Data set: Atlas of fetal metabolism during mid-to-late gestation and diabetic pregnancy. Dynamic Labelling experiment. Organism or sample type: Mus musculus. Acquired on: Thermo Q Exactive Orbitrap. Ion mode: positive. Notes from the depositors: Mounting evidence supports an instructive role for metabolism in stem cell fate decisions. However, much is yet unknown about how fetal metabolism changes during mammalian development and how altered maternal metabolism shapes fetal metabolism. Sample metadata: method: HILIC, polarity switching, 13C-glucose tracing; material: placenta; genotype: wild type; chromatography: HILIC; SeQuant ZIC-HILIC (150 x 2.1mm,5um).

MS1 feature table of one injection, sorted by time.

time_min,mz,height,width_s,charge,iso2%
11.47,256.1763,3.0e4,17,-,-
11.47,466.1114,2.7e4,14,-,-
11.47,355.1327,2.4e4,20,-,-
11.47,216.1224,1.9e4,17,-,-
11.47,273.1415,1.8e4,20,-,-
11.47,254.1695,1.7e4,17,-,-
11.47,252.1569,1.7e4,17,-,-
11.47,221.1583,1.1e4,14,-,-
11.47,133.1245,1.1e4,17,-,-
11.47,319.1606,7.7e3,20,-,-
11.47,168.9458,7.6e3,60,-,-
11.47,296.9252,7.4e3,40,-,-
11.47,297.9595,5.9e3,37,-,-
11.47,238.1794,4.0e3,37,-,-
11.53,545.9786,5.1e4,17,-,-
11.53,144.9273,3.0e4,54,-,-
11.53,251.1459,2.0e4,17,-,-
11.53,567.9602,1.9e4,17,-,-
11.53,240.1533,1.2e4,17,-,-
11.53,329.1364,1.1e4,14,-,-
11.53,186.9117,8.5e3,64,-,-
11.53,322.9093,8.4e3,50,-,-
11.53,335.1566,5.8e3,40,-,-
11.53,169.1333,5.5e3,57,-,-
11.53,140.9589,5.4e3,64,-,-
11.53,89.0713,5.2e3,73,-,-
11.53,303.9024,4.7e3,17,-,-
11.53,266.9139,4.1e3,33,-,-
11.59,405.1985,2.4e4,77,1,-
11.59,318.9380,1.0e4,50,-,-
11.59,352.9204,8.8e3,57,-,-
11.59,278.9023,8.2e3,50,-,-
11.59,316.1874,6.7e3,64,-,-
11.59,375.9363,6.3e3,54,-,-
11.59,378.9004,6.2e3,47,-,-
11.59,100.0872,6.0e3,94,-,-
11.59,218.9359,5.9e3,44,-,-
11.59,296.0509,4.5e3,30,-,-
11.59,168.1016,4.5e3,43,-,-
11.59,188.1281,4.5e3,30,-,-
11.59,186.1851,3.3e3,30,-,-
11.64,250.0376,2.9e4,17,-,-
11.64,272.0192,8.9e3,13,-,-
11.64,194.0980,6.1e3,50,-,-
11.64,274.9932,4.5e3,37,-,-
11.70,405.0082,3.5e4,13,-,-
11.70,603.0218,3.2e4,13,-,-
11.70,413.2116,2.2e4,23,-,-
11.70,421.1721,5.9e3,47,-,-
11.70,197.1281,4.7e3,63,-,-
11.70,199.1437,4.5e3,47,-,-
11.75,260.1712,1.9e4,17,-,-
11.75,112.0757,1.7e4,27,-,-
11.75,470.2695,8.5e3,20,-,-
11.75,314.1783,4.7e3,57,-,-
11.81,347.1416,6.3e4,16,-,-
11.81,212.1052,5.3e4,60,-,-
11.81,247.1780,1.3e4,16,-,-
11.81,369.1231,1.2e4,13,-,-
11.81,204.1338,1.1e4,23,-,-
11.81,113.1093,1.0e4,201,-,-
11.81,123.5943,1.0e4,13,-,-
11.81,354.0349,9.7e3,107,-,-
11.81,152.1067,4.6e3,33,-,-
11.81,156.1382,4.5e3,221,-,-
11.86,81.0175,5.9e4,344,-,-
11.86,320.2171,5.1e4,30,1,-
11.86,487.2120,4.0e4,20,1,-
11.86,499.0788,3.6e4,13,-,-
11.86,130.0810,3.3e4,20,-,-
11.86,575.2645,3.1e4,17,1,-
11.86,521.0608,1.5e4,13,-,-
11.86,509.1942,1.4e4,17,-,-
11.86,111.0919,1.3e4,23,-,-
11.86,130.0795,1.0e4,20,-,-
11.86,130.0927,9.5e3,20,-,-
11.86,714.6385,8.5e3,27,-,-
11.86,212.1276,8.1e3,96,-,-
11.86,242.1576,6.7e3,116,-,-
11.86,163.1075,6.1e3,23,-,-
11.86,267.0579,5.7e3,17,-,-
11.86,112.1181,4.2e3,23,-,-
11.92,359.1631,8.4e4,13,-,-
11.92,293.2174,4.5e4,13,-,-
11.92,185.0685,4.5e4,17,-,-
11.92,101.1076,4.2e4,20,-,-
11.92,423.1818,4.0e4,20,-,-
11.92,112.0759,4.0e4,20,-,-
11.92,207.0503,3.8e4,20,-,-
11.92,231.0687,3.6e4,30,-,-
11.92,212.0811,2.9e4,33,-,-
11.92,527.2503,2.9e4,13,-,-
11.92,402.1635,2.9e4,20,-,-
11.92,363.0457,2.7e4,23,-,-
11.92,385.0274,1.8e4,23,-,-
11.92,315.1997,1.8e4,13,-,-
11.92,311.0344,1.7e4,23,-,-
11.92,413.1631,1.6e4,13,-,-
11.92,273.0677,1.5e4,20,-,-
11.92,289.0527,1.3e4,17,-,-
11.92,225.0896,1.2e4,26,-,-
11.92,435.1447,1.2e4,13,-,-
11.92,285.0686,1.1e4,20,-,-
11.92,375.1372,9.9e3,17,-,-
11.92,152.0681,9.6e3,27,-,-
11.92,173.1091,9.6e3,17,-,-
11.92,351.0449,9.1e3,13,-,-
11.92,469.0145,8.9e3,17,-,-
11.92,215.1021,7.5e3,26,-,-
11.92,247.0426,7.5e3,20,-,-
11.92,170.0921,7.0e3,27,-,-
11.92,212.0618,6.8e3,186,-,-
11.92,389.0117,6.1e3,13,-,-
11.92,229.1989,6.1e3,120,-,-
11.92,85.0652,5.4e3,20,-,-
11.92,416.0270,5.2e3,33,-,-
11.92,332.1846,4.7e3,92,-,-
11.92,97.0400,4.5e3,86,-,-
11.97,174.1235,2.7e4,16,-,-
11.97,399.1556,1.3e4,13,-,-
11.97,710.3611,1.0e4,26,-,-
11.97,502.9968,9.6e3,20,-,-
11.97,94.0655,7.5e3,180,-,-
11.97,314.3045,7.2e3,23,-,-
11.97,89.0795,6.7e3,216,-,-
11.97,200.1279,5.3e3,20,-,-
11.97,125.0597,5.2e3,305,-,-
11.97,153.1271,4.5e3,53,-,-
11.97,291.1696,3.9e3,30,-,-
12.03,297.0402,7.3e3,23,-,-
12.03,481.0146,6.7e3,23,-,-
12.03,181.1219,6.0e3,146,-,-
12.03,182.1174,4.4e3,59,-,-
12.08,737.3164,1.4e4,17,-,-
12.08,133.0971,9.5e3,50,-,-
12.08,434.0372,4.2e3,80,-,-
12.08,277.1791,3.7e3,33,-,-
12.14,72.0814,4.3e4,47,-,-
12.14,828.2523,6.0e3,43,-,-
12.19,103.9558,5.5e3,133,-,-
12.25,714.5574,1.1e4,30,-,-
12.25,110.1048,7.3e3,472,-,-
12.25,180.9037,7.0e3,89,-,-
12.25,193.1583,6.5e3,284,-,-
12.25,153.0656,5.2e3,23,-,-
12.25,168.1382,4.5e3,184,-,-
12.30,175.1267,1.2e5,20,-,-
12.30,175.1251,5.3e4,20,-,-
12.30,157.1082,4.6e4,17,-,-
12.30,70.0650,2.9e4,20,-,-
12.30,114.1027,2.6e4,20,-,-
12.30,253.0959,2.5e4,23,-,-
12.30,175.1064,2.0e4,23,-,-
12.30,235.0564,1.4e4,13,-,-
12.30,391.0515,9.1e3,16,-,-
12.30,199.1437,7.4e3,73,-,-
12.30,131.1291,7.3e3,16,-,-
12.30,197.1534,5.7e3,113,-,-
12.30,263.0819,5.6e3,89,-,-
12.30,156.1099,5.6e3,387,-,-
12.30,225.1229,5.2e3,171,-,-
12.30,266.9139,5.1e3,23,-,-
12.30,186.1853,5.1e3,43,-,-
12.30,185.1172,4.6e3,70,-,-
12.30,209.0596,4.6e3,234,-,-
12.30,395.9185,4.5e3,123,-,-
12.30,210.1127,4.0e3,30,-,-
12.36,88.0761,1.1e5,86,-,-
12.36,219.0823,7.0e4,16,-,-
12.36,179.0898,3.3e4,20,-,-
12.36,213.0744,1.7e4,16,-,-
12.36,219.1084,1.5e4,16,-,-
12.36,180.0739,9.8e3,13,-,-
12.36,300.9278,8.3e3,119,-,-
12.36,218.1100,7.5e3,651,-,-
12.36,241.0641,7.3e3,13,-,-
12.36,131.1623,7.2e3,277,-,-
12.36,308.2171,5.6e3,63,-,-
12.36,170.0810,5.3e3,36,-,-
12.36,194.1367,4.7e3,66,-,-
12.41,175.1427,1.1e4,16,-,-
12.41,144.6050,9.0e3,16,-,-
12.41,79.0193,8.4e3,149,-,-
12.41,329.0042,8.3e3,36,-,-
12.41,206.0891,6.0e3,267,-,-
12.41,169.1334,5.6e3,371,-,-
12.41,160.9014,5.5e3,23,-,-
12.41,113.1186,4.8e3,59,-,-
12.41,124.0870,4.7e3,113,-,-
12.41,176.9613,4.7e3,96,-,-
12.41,224.1273,4.5e3,23,-,-
12.41,155.1177,4.5e3,53,-,-
12.41,515.9856,4.1e3,20,-,-
12.41,128.9507,3.9e3,16,-,-
12.47,109.1014,6.0e4,123,-,-
12.47,396.9152,1.7e4,146,-,-
12.47,303.9024,5.4e3,143,-,-
12.47,338.9071,5.4e3,30,-,-
12.47,169.1221,4.5e3,212,-,-
12.47,335.9439,4.4e3,123,-,-
